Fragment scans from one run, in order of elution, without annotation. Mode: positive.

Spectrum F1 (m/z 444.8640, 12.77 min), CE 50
Mass      I
-------------------
57.357    34
62.915    35
84.256    41
133.352   38
170.400   37
190.569   36
228.417   100
248.912   45
308.865   36

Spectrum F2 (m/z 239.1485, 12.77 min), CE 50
Mass      I
-------------------
54.202    58
228.425   100

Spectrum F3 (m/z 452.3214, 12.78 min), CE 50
Mass      I
-------------------
51.306    27
60.685    26
123.167   26
228.426   100
234.327   28
269.357   28
367.511   29
384.990   31

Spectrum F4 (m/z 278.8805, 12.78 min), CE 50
Mass      I
-------------------
50.919    7
59.699    7
156.506   9
228.417   100
238.571   8

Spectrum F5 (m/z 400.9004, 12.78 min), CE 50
Mass      I
-------------------
77.856    41
90.355    49
97.776    52
98.550    57
98.984    84
115.980   46
188.972   50
228.425   100

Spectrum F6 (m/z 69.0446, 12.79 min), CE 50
Mass      I
-------------------
43.002    11
43.286    13
69.045    100

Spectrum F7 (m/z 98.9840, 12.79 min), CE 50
Mass      I
-------------------
46.776    22
47.863    23
48.561    24
59.821    24
98.984    100

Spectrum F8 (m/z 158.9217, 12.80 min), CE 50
Mass      I
-------------------
57.066    92
72.674    100
80.947    89
86.966    77
153.439   83

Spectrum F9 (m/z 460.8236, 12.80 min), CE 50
Mass      I
-------------------
52.529    26
82.427    29
94.140    25
98.802    26
125.646   29
198.523   29
218.632   35
228.419   100
352.610   27

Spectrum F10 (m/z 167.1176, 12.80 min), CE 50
Mass      I
-------------------
121.084   100
129.079   31
139.122   38
167.119   47

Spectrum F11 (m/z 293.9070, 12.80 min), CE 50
Mass      I
-------------------
51.926    100
82.885    99
154.121   79

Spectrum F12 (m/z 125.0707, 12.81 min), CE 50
Mass      I
-------------------
125.071   100
125.107   68

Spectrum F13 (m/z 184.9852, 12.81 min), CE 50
Mass      I
-------------------
42.966    89
46.897    89
46.899    82
66.842    100
69.922    88
72.627    91
72.867    96
79.409    94

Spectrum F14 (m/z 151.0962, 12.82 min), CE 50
Mass      I
-------------------
45.774    96
55.707    85
86.099    100
103.005   85

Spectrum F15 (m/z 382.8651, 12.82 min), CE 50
Mass      I
-------------------
140.082   34
164.930   100
224.771   33
346.060   36

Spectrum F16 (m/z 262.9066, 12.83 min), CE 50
Mass      I
-------------------
70.065    41
76.077    18
139.897   18
164.929   100

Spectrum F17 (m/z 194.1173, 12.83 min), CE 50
Mass      I
-------------------
58.065    32
107.049   28
135.045   100
157.811   18
194.117   52

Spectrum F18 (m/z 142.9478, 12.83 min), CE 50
Mass      I
-------------------
45.802    93
46.598    81
52.780    75
57.159    81
99.071    100

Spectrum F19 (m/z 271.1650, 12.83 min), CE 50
Mass      I
-------------------
65.748    31
68.663    28
118.855   24
208.362   26
228.404   100
228.435   68

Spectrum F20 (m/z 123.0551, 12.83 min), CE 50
Mass      I
-------------------
45.860    23
49.837    21
50.154    24
75.504    23
123.055   100

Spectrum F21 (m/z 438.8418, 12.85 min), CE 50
Mass      I
-------------------
117.603   45
118.174   38
123.433   47
228.423   100

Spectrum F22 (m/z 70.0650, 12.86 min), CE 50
Mass      I
-------------------
44.990    1
70.065    100

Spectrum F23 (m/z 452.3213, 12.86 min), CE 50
Mass      I
-------------------
51.879    18
54.368    19
74.938    20
85.481    21
126.360   19
192.336   20
217.159   22
222.549   24
228.417   100

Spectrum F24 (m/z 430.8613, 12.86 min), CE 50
Mass      I
-------------------
117.977   86
163.094   99
262.158   100
297.704   86

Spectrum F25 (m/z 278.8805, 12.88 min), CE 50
Mass      I
-------------------
55.119    33
71.636    31
76.682    31
148.673   32
165.828   30
179.454   34
184.961   36
200.257   30
228.422   100
243.550   35

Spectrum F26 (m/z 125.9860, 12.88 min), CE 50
Mass      I
-------------------
94.618    99
120.958   96
122.743   100

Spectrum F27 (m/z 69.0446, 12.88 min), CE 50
Mass      I
-------------------
52.916    12
69.045    100

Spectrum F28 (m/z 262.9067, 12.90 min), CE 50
Mass      I
-------------------
57.103    25
70.065    46
101.412   22
164.930   92
204.917   24
218.689   22
228.429   100
258.531   22

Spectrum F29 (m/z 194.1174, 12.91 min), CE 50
Mass      I
-------------------
58.065    29
87.877    20
107.049   42
135.044   100
194.118   52

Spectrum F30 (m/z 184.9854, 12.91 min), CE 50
Mass      I
-------------------
57.457    100
66.771    86
78.442    91
94.507    81
103.344   88
103.520   82

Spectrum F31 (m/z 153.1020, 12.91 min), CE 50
Mass      I
-------------------
44.677    52
98.583    44
153.102   100

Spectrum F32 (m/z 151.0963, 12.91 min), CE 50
Mass      I
-------------------
48.629    92
54.585    86
71.168    81
84.411    85
89.282    100
90.447    86
142.726   94

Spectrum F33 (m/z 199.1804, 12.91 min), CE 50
Mass      I
-------------------
64.324    77
74.096    100
90.125    82
91.961    92
94.640    98
110.276   73
195.644   84

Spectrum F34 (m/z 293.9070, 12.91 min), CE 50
Mass      I
-------------------
59.671    50
68.783    43
106.368   55
228.413   100
251.106   46

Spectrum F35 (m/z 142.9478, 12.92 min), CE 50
Mass      I
-------------------
41.439    73
55.157    70
63.935    70
75.295    83
90.273    100
92.953    79

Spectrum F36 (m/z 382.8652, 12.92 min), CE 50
Mass      I
-------------------
63.571    24
138.824   26
164.930   100
187.358   23
228.431   44
316.105   25

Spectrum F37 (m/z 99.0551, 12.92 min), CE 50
Mass      I
-------------------
58.914    43
81.045    44
99.055    100

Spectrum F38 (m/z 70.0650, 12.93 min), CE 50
Mass      I
-------------------
41.753    1
70.065    100

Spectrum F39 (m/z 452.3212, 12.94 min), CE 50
Mass      I
-------------------
89.060    100
111.045   67
320.761   61
413.462   67

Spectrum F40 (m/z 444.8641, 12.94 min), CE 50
Mass      I
-------------------
241.278   71
307.306   71
313.109   100
334.132   82

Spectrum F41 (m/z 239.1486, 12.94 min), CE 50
Mass      I
-------------------
51.487    24
57.445    28
60.173    27
62.685    26
69.190    28
78.487    27
120.477   26
150.234   33
188.547   30
228.421   100

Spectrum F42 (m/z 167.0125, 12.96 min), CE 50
Mass      I
-------------------
46.838    52
53.494    52
77.296    50
121.085   100
135.879   54

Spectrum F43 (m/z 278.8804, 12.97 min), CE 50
Mass      I
-------------------
87.647    62
89.981    58
228.409   100

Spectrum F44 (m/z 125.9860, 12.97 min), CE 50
Mass      I
-------------------
57.448    73
83.850    70
84.960    100
88.078    75

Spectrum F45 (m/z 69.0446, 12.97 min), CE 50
Mass      I
-------------------
44.783    10
69.045    100

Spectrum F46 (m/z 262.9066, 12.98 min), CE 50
Mass      I
-------------------
70.065    54
123.985   31
150.195   32
164.930   100
184.106   35

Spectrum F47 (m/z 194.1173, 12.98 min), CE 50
Mass      I
-------------------
58.065    21
107.049   24
135.044   100
194.118   42

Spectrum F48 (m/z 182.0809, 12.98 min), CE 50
Mass      I
-------------------
54.627    100

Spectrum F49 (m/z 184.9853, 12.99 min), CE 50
Mass      I
-------------------
60.680    78
68.749    89
72.324    76
82.186    75
110.363   100

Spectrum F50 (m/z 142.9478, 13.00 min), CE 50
Mass      I
-------------------
110.012   100
111.323   94

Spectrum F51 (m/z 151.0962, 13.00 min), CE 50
Mass      I
-------------------
54.499    100
104.593   100
143.216   88

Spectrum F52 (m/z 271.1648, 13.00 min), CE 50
Mass      I
-------------------
77.801    46
136.472   49
228.401   77
228.426   100

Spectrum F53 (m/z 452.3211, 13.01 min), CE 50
Mass      I
-------------------
112.983   24
174.262   21
189.303   21
209.414   21
228.405   100
228.436   35
230.184   27
445.497   24

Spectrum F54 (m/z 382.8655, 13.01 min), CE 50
Mass      I
-------------------
52.709    36
148.513   37
164.930   100
228.401   52
228.431   85
300.672   34

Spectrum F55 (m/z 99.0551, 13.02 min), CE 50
Mass      I
-------------------
62.809    45
77.225    36
83.512    40
95.617    49
99.055    100

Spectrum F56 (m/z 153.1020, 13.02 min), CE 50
Mass      I
-------------------
53.581    86
153.102   100

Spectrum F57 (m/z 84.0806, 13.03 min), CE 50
Mass      I
-------------------
56.049    28
84.081    100

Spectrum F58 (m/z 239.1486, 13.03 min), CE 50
Mass      I
-------------------
69.681    18
123.721   18
165.633   18
228.411   100

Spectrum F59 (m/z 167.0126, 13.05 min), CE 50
Mass      I
-------------------
47.951    40
121.084   100

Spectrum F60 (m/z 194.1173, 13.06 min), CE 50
Mass      I
-------------------
58.065    73
135.044   100
141.935   37
194.118   88

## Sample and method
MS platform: Thermo Orbitrap Exploris 240
This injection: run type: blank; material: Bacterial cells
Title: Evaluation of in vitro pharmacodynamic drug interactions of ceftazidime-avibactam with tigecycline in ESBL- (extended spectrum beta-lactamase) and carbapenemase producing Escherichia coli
